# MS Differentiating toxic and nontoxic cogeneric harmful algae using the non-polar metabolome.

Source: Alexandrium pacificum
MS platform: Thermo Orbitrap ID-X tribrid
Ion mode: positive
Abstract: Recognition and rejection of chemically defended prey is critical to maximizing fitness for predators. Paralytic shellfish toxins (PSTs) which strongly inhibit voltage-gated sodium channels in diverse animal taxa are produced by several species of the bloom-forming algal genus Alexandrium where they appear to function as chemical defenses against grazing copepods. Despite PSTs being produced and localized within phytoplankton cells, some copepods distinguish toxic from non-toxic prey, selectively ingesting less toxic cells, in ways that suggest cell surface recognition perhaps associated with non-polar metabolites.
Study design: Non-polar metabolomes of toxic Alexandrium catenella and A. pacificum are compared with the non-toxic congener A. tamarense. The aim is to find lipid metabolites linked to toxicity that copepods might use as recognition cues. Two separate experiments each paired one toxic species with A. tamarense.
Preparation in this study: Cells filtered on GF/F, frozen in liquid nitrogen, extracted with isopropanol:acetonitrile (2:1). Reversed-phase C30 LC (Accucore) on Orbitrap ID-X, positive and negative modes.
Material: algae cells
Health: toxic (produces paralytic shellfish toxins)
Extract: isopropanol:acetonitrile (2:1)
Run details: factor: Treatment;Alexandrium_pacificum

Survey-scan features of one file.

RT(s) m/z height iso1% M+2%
572 1319.234 2.4e6 102 51
572 371.316 1.8e6 23 -
572 338.342 9.0e5 26 -
572 1359.266 9.0e5 108 40
573 770.681 2.2e6 56 14
573 1129.010 1.8e6 71 31
573 1179.023 1.3e6 101 41
573 1307.234 8.4e5 107 46
573 1100.979 3.1e6 75 -
573 836.728 3.0e6 65 17
573 1293.219 2.7e6 103 40
573 279.159 1.5e6 - -
573 369.352 1.5e6 28 -
574 1267.203 1.7e6 94 47
575 1028.958 2.7e6 61 27
575 1078.974 2.4e6 69 27
575 1042.974 1.9e6 69 26
575 1092.989 1.6e6 88 36
575 1013.851 1.5e6 72 24
575 984.895 1.1e6 71 -
576 963.835 1.1e6 64 25
576 892.869 1.4e6 64 24
577 838.822 4.6e6 59 14
577 1105.010 2.5e6 76 29
578 1076.979 1.8e6 64 -
578 1131.026 2.3e6 76 28
578 1050.964 1.0e6 58 25
579 1102.995 9.2e5 70 -
579 1004.958 2.2e6 69 28
579 1018.974 1.5e6 74 27
580 939.835 1.4e6 61 20
581 978.942 1.1e6 83 27
581 992.958 7.6e5 73 27
581 1241.021 8.1e5 116 52
583 1403.328 1.9e6 100 55
583 996.932 2.1e6 71 26
584 1377.313 1.8e6 117 49
584 1088.958 9.7e5 78 33
584 1133.042 9.7e5 89 39
585 1334.271 1.3e6 95 50
585 1351.297 1.2e6 102 47
585 866.854 1.7e6 57 16
585 1105.011 1.2e6 71 19
588 1032.989 2.4e6 77 28
588 1047.005 1.8e6 71 31
588 967.866 1.7e6 63 26
589 936.896 4.2e6 61 21
601 1255.912 1.3e6 95 45
605 922.916 7.8e5 63 21
629 492.405 4.4e6 - -
640 493.408 1.5e6 - -
679 413.266 3.3e6 - -
692 414.270 9.8e5 - -
702 301.141 1.5e6 - -
703 868.739 1.0e6 - -
703 850.786 9.6e5 - -
703 800.604 1.6e6 60 16
703 815.623 7.5e5 - -
705 226.951 2.3e6 3 -
705 814.619 1.9e6 - -
705 430.914 1.9e6 11 3
705 566.889 1.3e6 8 -
705 362.926 1.1e6 6 -
705 634.876 1.1e6 11 5
705 770.851 9.8e5 12 -
705 822.755 9.8e5 - -
705 968.770 9.4e5 - -
705 922.786 9.3e5 64 -
705 850.786 8.7e5 51 -
705 658.541 8.3e5 41 -
705 436.342 7.9e5 11 -
705 906.826 7.9e5 11 11
705 894.755 7.8e5 50 -
706 838.838 9.5e5 12 -
707 498.901 1.5e6 - -
707 702.864 1.1e6 11 4
718 800.604 8.4e5 - -
